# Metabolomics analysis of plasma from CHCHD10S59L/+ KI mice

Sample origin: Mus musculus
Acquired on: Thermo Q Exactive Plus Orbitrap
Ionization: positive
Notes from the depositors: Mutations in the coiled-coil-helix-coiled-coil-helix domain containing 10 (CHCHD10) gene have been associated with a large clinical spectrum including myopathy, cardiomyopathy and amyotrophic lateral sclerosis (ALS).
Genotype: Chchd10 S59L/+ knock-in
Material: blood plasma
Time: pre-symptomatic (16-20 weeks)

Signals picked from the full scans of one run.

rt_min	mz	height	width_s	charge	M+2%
3.38	240.115	9.3e5	5	1	31
3.38	155.107	4.3e5	31	-	-
3.38	368.275	7.4e5	9	-	-
3.38	342.141	5.3e5	3	-	-
3.38	407.264	2.8e5	7	-	-
3.39	401.191	3.0e5	9	-	-
3.39	149.108	3.0e5	8	-	-
3.40	61.041	1.3e6	34	-	-
3.40	245.096	7.1e5	6	1	-
3.40	385.282	3.7e5	8	1	-
3.40	83.061	1.4e6	29	-	-
3.41	114.092	5.2e5	1	-	-
3.41	144.081	3.9e5	8	-	-
3.42	403.170	5.9e5	9	-	-
3.42	266.075	5.3e5	6	-	-
3.42	278.141	4.4e5	9	-	-
3.46	205.134	4.4e5	7	-	-
3.46	285.291	5.6e5	10	-	-
3.46	333.164	5.3e5	1	-	-
3.47	204.139	4.6e5	8	1	-
3.48	471.184	8.2e5	3	-	-
3.48	245.111	3.4e5	6	1	-
3.49	432.282	5.4e5	8	-	-
3.51	431.165	3.6e5	15	-	-
3.51	228.098	8.8e5	6	-	-
3.54	242.095	3.3e5	8	1	-
3.55	409.227	5.0e5	8	-	-
3.55	432.269	1.5e6	9	1	-
3.55	391.170	1.1e6	9	-	-
3.55	416.238	4.2e5	10	-	-
3.57	351.138	1.8e6	9	1	-
3.58	361.159	6.0e5	7	-	-
3.58	325.249	3.6e5	20	1	-
3.59	105.071	1.3e6	8	-	-
3.59	123.100	3.2e5	62	-	-
3.60	158.137	2.7e5	7	-	-
3.60	461.212	5.7e5	28	-	-
3.60	72.082	4.5e5	31	-	-
3.61	95.086	3.5e5	22	-	-
3.61	140.107	1.9e6	7	1	-
3.61	260.172	6.3e5	7	1	-
3.61	405.149	5.5e5	7	1	-
3.61	309.128	5.3e5	9	1	-
3.61	183.113	4.4e5	7	-	-
3.61	282.154	1.2e6	7	-	-
3.62	201.143	4.3e5	7	-	-
3.63	293.144	4.9e5	8	1	-
3.65	138.092	1.1e6	6	1	-
3.66	253.192	3.2e5	7	1	-
3.70	389.154	9.6e5	8	1	-
3.70	130.066	5.3e5	7	1	-
3.70	100.051	3.6e5	6	-	-
3.70	419.165	5.5e5	10	-	-
3.71	114.092	6.0e5	27	-	-
3.72	330.167	7.9e5	6	1	-
3.72	334.250	5.6e5	7	-	-
3.72	243.134	4.6e5	5	1	-
3.72	375.225	3.3e5	6	1	-
3.74	88.113	5.0e5	7	-	-
3.75	311.107	4.0e5	6	1	-
3.75	435.196	4.2e5	30	-	-
3.75	353.256	3.8e5	9	-	-
3.77	86.061	5.8e5	22	-	-
3.77	242.114	4.6e5	7	-	-
3.78	74.061	6.4e5	5	-	-
3.78	403.170	5.3e5	9	1	-
3.78	201.984	5.1e5	9	-	-
3.78	355.173	4.7e5	3	-	-
3.79	433.180	4.5e5	15	1	-
3.79	356.255	2.8e5	5	1	-
3.79	160.076	6.1e5	10	-	-
3.79	342.140	3.2e5	2	-	-
3.80	252.116	4.3e5	7	-	-
3.81	331.148	2.9e5	8	-	-
3.82	136.048	4.8e5	6	-	-
3.82	377.154	1.6e6	17	-	-
3.82	86.072	4.2e5	3	-	-
3.84	460.264	4.1e5	9	-	-
3.84	363.138	4.7e5	8	1	-
3.84	160.108	3.4e5	6	-	-
3.85	83.061	1.2e6	6	-	-
3.85	431.248	8.8e5	8	-	-
3.85	114.099	5.6e5	1	-	-
3.86	72.082	3.0e5	2	-	-
3.86	420.248	5.3e5	7	1	-
3.87	114.080	1.0e6	4	-	-
3.87	278.133	8.4e5	9	1	-
3.87	430.254	4.6e5	9	-	-
3.87	401.154	4.0e5	12	-	-
3.87	420.261	3.2e5	6	-	-
3.88	405.149	1.2e6	6	1	5
3.88	407.201	6.4e5	9	-	-
3.88	114.035	3.8e5	2	-	-
3.88	291.117	3.7e5	7	-	-
3.89	114.092	5.1e5	2	-	-
3.89	72.082	3.4e5	3	-	-
3.90	257.095	7.6e5	8	1	-
3.90	86.061	5.6e5	3	-	-
3.90	144.066	1.5e6	169	-	-
3.90	152.107	8.3e5	6	-	-
